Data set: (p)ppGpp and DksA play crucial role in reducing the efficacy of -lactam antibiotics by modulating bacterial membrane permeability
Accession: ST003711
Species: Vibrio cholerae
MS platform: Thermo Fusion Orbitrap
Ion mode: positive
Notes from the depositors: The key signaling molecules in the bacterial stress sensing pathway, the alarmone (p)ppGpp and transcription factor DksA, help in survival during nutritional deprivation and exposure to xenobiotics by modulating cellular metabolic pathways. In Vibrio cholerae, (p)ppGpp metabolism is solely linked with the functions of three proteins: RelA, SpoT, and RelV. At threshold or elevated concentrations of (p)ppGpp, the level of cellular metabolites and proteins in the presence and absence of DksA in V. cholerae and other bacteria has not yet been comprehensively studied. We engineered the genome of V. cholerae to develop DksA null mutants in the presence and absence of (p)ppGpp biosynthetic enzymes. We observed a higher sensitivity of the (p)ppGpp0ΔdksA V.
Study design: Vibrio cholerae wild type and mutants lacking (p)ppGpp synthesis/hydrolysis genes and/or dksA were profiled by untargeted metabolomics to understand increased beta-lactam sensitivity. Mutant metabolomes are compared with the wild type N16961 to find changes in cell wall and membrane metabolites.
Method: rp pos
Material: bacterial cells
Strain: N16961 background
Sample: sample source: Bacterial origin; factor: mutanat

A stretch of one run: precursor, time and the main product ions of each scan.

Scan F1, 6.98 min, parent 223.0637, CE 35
52.9545:218 73.0470:241 92.1195:197 93.9041:212 109.1014:208 149.0239:651 209.0122:999 223.0637:421

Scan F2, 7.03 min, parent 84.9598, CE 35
50.4600:890 51.8338:780 51.8685:762 60.1819:896 61.1290:978 72.9205:803 78.5802:999 78.9252:939 81.2216:973

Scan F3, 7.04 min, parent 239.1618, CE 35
105.0700:248 115.0784:275 218.2051:295 225.2074:253 239.1627:999

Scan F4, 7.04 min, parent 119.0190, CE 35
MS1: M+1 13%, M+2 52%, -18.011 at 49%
59.0489:999 73.0250:825 80.8918:865 91.0545:890 91.9198:852

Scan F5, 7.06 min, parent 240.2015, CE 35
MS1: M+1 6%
80.0785:547 102.0190:507 127.0128:629 176.0063:514 234.8445:533 240.2017:999

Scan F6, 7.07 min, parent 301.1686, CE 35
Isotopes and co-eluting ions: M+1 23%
68.9958:317 84.9600:974 237.2829:377 301.1698:999

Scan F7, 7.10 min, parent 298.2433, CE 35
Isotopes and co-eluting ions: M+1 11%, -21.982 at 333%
92.0176:102 104.0504:76 129.1376:87 152.1560:88 255.2217:86 298.2448:999

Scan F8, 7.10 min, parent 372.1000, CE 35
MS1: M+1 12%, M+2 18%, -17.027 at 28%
68.9590:84 73.0472:999 74.0466:134 74.0504:128 80.9483:92 91.0578:830 92.0574:155 92.0610:83 101.0601:82 147.0652:78 176.8618:75 203.8284:75 254.7341:91 268.9792:123 269.9791:282 285.0110:360 286.0110:763 356.0717:651

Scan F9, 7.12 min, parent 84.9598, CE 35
52.8331:761 57.9903:828 63.0469:892 63.2995:999 64.5857:930

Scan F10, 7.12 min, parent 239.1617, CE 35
73.0471:327 115.0115:195 218.0819:208 239.1624:999

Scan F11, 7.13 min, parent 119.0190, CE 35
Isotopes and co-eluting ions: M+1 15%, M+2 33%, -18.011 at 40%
62.8858:999 73.9744:888 93.9890:916 94.0170:946 104.9227:792

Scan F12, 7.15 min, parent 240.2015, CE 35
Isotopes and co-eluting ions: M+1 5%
98.8579:793 101.9299:684 222.1930:698 240.2018:999

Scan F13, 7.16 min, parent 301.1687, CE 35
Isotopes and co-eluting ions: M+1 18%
71.0217:283 81.0239:301 84.9599:943 148.0961:280 189.8030:295 205.8501:269 234.2530:333 273.1730:352 284.1160:307 301.1696:999

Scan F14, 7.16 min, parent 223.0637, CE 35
53.9107:275 57.0702:304 92.9810:278 93.0699:333 149.0236:699 209.0124:999 210.2434:277

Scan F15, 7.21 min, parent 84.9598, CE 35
50.8255:899 51.4553:835 51.7126:999 53.5587:857 53.9288:976 57.3558:836 60.4086:781 64.8302:898 66.2312:820 73.6894:901 77.0675:877

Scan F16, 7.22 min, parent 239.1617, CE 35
58.9615:261 91.0577:312 123.8381:272 123.8862:269 163.8691:260 239.1626:999

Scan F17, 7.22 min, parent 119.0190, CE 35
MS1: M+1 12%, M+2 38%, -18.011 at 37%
51.1611:999 51.9470:957 57.3840:930 62.8489:968 75.1532:879 80.1540:996

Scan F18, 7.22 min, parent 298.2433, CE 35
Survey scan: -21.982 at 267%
50.9502:66 78.0488:91 102.0155:79 148.1127:75 284.0304:82 298.2445:999

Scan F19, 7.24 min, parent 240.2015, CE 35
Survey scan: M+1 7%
51.5627:448 52.5895:422 58.4185:472 89.8621:468 90.6294:524 91.8102:528 106.6546:485 118.4405:486 118.7141:475 119.4065:530 179.1204:623 240.2024:999

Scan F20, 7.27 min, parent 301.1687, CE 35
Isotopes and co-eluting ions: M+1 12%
55.9867:255 56.9650:252 84.9600:785 151.8937:241 200.9024:363 236.2565:255 301.1693:999

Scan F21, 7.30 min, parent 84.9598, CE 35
52.2202:999 55.7601:757 56.9651:907 62.7823:928 64.7064:760 77.6803:807

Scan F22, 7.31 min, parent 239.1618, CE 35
52.9372:260 89.9537:321 95.8728:279 156.9609:370 239.1623:999

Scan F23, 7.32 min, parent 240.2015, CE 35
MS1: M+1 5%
65.9680:444 72.9231:503 105.0790:546 134.0838:500 145.1173:463 240.2027:999

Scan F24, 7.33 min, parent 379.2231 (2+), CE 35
70.0655:539 72.0812:678 86.0968:140 112.0872:70 116.0711:999 143.1185:635 171.1133:188 211.1198:323 228.1461:94 307.6956:189 342.1606:64 398.2523:189 501.2994:67 529.2939:91 587.3362:390 588.3376:116 614.3857:146 642.3787:272

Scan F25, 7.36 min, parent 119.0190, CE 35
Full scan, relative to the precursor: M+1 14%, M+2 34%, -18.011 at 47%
58.4163:999 61.0261:729 79.9048:879 81.8186:731

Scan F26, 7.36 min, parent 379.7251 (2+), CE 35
70.0655:522 72.0812:638 86.0967:141 115.0869:101 116.0711:999 143.1183:566 171.1133:178 211.1195:444 228.1464:86 307.6953:177 398.2526:165 501.2967:66 529.2915:74 587.3351:359 588.3356:80 614.3837:125 642.3760:331 643.3806:102

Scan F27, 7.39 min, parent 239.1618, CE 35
61.0520:263 67.8821:235 67.8914:260 73.0471:415 178.9154:300 183.1294:278 239.1623:999

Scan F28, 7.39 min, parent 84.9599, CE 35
59.6013:999 66.9987:944

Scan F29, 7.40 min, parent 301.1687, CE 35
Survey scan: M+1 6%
57.9974:321 70.9873:261 84.9600:844 93.0373:315 94.8979:286 134.8694:288 149.9704:393 149.9787:435 149.9959:465 150.0040:456 175.9837:319 212.9410:267 264.0945:341 273.1748:412 301.1703:999

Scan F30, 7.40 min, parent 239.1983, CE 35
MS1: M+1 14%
53.3705:72 71.7618:74 96.3868:62 99.2123:74 129.1383:81 162.7699:91 211.5548:85 222.3922:76 239.1989:999

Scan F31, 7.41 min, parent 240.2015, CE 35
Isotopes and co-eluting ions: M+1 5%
64.9428:430 82.9515:382 111.1514:361 173.8929:452 240.2017:999

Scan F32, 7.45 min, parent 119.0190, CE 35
69.0701:999 87.0809:708 98.0412:674 116.9845:598

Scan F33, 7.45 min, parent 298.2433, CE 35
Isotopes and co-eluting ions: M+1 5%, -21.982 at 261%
68.9521:77 116.9007:107 127.1039:84 175.2045:80 232.1064:89 240.8237:108 267.9992:98 298.2446:999

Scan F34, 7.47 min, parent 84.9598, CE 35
52.9723:922 56.9650:856 59.6845:999 66.5655:938 69.2316:856

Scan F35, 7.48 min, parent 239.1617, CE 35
65.9153:285 74.9937:249 97.9418:266 119.0169:255 225.8346:326 239.1622:999

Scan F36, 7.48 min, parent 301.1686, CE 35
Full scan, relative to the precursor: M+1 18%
52.9791:320 59.0833:353 84.9600:999 103.0162:425 104.9949:395 122.8958:359 213.2691:518 217.2619:389 252.3138:391 301.1691:843

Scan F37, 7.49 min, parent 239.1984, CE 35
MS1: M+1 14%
60.9806:68 131.1129:75 239.1991:999

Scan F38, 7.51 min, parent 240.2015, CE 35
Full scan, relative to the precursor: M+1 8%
56.0787:438 95.1171:341 104.8937:370 105.0427:341 164.9834:354 240.2028:999

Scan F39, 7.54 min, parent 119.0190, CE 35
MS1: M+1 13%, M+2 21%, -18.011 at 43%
51.0062:797 51.6118:891 52.6420:780 53.9264:851 56.4102:776 59.0642:868 59.1952:701 61.6463:871 63.3220:999 66.5492:817 69.6383:918 88.6033:775 89.4050:814 93.3584:844 117.3807:884

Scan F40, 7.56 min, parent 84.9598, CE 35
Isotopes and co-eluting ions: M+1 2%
50.2064:863 51.2273:946 77.8223:999

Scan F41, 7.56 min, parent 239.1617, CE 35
56.0503:203 56.0836:216 73.0471:272 113.9157:222 239.1627:999

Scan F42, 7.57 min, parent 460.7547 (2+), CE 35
70.0656:999 72.0812:236 86.0967:78 143.1184:279 171.1135:97 211.1197:104 279.1350:680 307.6941:125 321.6940:59 370.2188:119 398.2534:170 472.2727:59 501.2983:68 529.2947:96 614.3847:148 642.3790:516 643.3795:137 750.4026:99

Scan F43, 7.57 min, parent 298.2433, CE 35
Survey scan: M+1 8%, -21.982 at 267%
54.0660:73 93.0437:82 138.0839:82 275.7120:80 298.2446:999

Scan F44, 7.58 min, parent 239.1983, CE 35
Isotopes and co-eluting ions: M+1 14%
86.9686:73 90.0318:81 239.1988:999

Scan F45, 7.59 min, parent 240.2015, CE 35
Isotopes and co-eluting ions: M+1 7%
53.9231:444 69.9791:494 70.9443:482 103.9085:446 110.0241:443 200.2572:450 218.8294:453 240.2029:999

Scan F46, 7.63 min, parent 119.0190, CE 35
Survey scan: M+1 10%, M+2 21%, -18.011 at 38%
58.0508:710 69.0701:999 86.0385:644 87.0809:822 107.9161:677

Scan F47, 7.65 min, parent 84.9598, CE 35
60.5335:941 75.8052:999 82.3142:957

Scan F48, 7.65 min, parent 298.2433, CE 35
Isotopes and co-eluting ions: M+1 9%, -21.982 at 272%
69.9457:80 184.0780:90 188.7920:78 205.1437:87 240.1588:82 257.9647:81 261.8655:77 279.3485:86 292.7862:85 298.2445:999

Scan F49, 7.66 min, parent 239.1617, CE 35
63.0674:182 119.1541:186 239.1635:999

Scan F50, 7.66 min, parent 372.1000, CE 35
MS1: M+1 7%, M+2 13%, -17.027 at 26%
73.0473:986 74.0468:154 75.9323:100 81.0145:89 91.0579:999 92.0574:178 92.0609:97 125.0395:88 149.9750:89 149.9832:115 150.0003:106 150.0094:95 268.9786:109 269.9795:276 285.0113:395 286.0105:680 355.0721:148 356.0717:580

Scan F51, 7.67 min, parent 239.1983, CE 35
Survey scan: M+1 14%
54.9105:85 80.0939:83 163.9111:78 239.1990:999

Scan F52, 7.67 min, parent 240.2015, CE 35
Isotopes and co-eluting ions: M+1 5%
57.2314:565 58.6904:643 60.3294:632 74.6726:569 85.4103:661 106.8601:637 146.6607:622 240.2027:999

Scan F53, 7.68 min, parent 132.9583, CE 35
57.9036:97 58.9206:93 68.9825:513 73.0652:833 86.9932:999 101.0086:126 101.0295:95 105.0038:980 105.9508:108 119.0193:426

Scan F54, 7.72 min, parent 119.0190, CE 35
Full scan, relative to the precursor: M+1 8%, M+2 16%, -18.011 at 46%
54.1657:718 58.4161:617 69.0701:809 72.0810:999 86.5620:752 101.6087:693

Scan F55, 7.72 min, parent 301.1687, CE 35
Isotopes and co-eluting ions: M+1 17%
56.9649:405 84.9600:941 96.8628:331 118.0963:408 149.9977:435 150.0063:444 257.9871:320 301.1699:999

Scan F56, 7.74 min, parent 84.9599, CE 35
51.7502:725 55.5249:999 56.0564:865 59.8618:876 66.4974:814

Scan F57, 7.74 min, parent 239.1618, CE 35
54.9702:208 88.9044:223 110.0701:192 122.8660:182 131.0881:189 133.0952:250 154.8923:219 168.1884:212 239.1626:999

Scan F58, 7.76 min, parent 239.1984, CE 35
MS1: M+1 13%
67.0543:75 84.9599:77 112.1091:78 145.0619:68 147.8817:71 239.1991:999

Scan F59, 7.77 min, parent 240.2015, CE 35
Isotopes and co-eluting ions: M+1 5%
50.2148:781 56.7750:635 62.9646:733 64.1720:847 67.1837:726 71.9989:747 78.3706:794 79.1509:750 83.5124:816 83.5784:742 84.2977:717 89.3973:729 152.7640:920 166.3745:771 168.3808:658 240.2015:999

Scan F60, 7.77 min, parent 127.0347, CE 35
67.0544:848 69.0701:735 70.0138:276 79.0545:318 81.0702:594 85.0650:302 99.0036:526 100.0316:255 109.1016:999 113.0191:712

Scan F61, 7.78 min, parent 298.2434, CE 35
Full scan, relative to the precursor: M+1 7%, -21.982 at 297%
59.9252:83 96.8981:80 153.0761:85 263.2145:83 285.8658:85 298.2448:999

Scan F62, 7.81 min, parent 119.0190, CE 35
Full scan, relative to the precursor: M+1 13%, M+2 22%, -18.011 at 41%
61.9593:511 69.0701:801 69.9610:596 72.0812:999 93.0740:559

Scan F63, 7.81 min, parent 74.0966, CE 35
54.2092:135 60.9831:129 62.2979:133 66.8224:142 70.5164:129 74.0968:999

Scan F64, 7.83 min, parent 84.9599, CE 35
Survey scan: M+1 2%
50.1363:886 52.8402:980 59.4307:886 67.1659:916 73.7734:941 75.0875:999

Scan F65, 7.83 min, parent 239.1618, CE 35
52.9873:212 101.0254:197 101.0308:190 111.0192:196 239.1628:999

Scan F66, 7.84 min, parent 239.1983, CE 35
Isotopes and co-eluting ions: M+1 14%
95.0862:69 127.0005:71 225.0444:87 235.0989:77 239.1991:999

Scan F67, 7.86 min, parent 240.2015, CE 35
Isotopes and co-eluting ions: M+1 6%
70.0258:383 73.0789:404 137.0733:372 240.2022:999

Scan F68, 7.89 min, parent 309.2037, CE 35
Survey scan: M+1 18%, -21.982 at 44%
80.9482:262 91.9214:119 107.9670:226 180.8562:129 309.2045:999

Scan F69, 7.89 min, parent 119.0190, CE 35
53.0892:726 53.9250:645 55.7800:600 61.3119:545 85.4805:625 86.5781:610 87.0808:999 91.0547:843

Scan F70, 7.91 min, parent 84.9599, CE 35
53.8026:999 71.0388:953 80.8852:993

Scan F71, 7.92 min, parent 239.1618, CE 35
60.9993:203 239.1626:999

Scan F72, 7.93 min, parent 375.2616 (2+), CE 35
72.0812:89 74.5270:36 83.0496:999 98.0969:75 116.0710:92 116.1073:140 117.2061:40 130.0880:41 139.6946:41 158.1180:168 158.9860:36 173.5356:160 295.3779:43 375.2639:109 543.2538:40 573.4122:45 591.4242:346 592.4280:156

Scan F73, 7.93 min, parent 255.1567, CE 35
55.0545:139 56.0658:55 57.0701:91 67.0545:79 69.0702:205 81.0702:113 83.0860:90 88.0449:52 93.0702:102 95.0859:72 121.1021:54 167.0984:64 213.1107:59 255.1577:999

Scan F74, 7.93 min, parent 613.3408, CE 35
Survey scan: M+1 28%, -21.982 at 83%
73.0216:47 78.0292:43 98.0511:52 120.0816:44 131.0147:49 149.9751:61 149.9845:69 150.0016:78 171.0773:46 257.1556:46 292.3506:42 304.8202:56 347.0974:50 405.8717:47 590.8703:49 613.3431:999
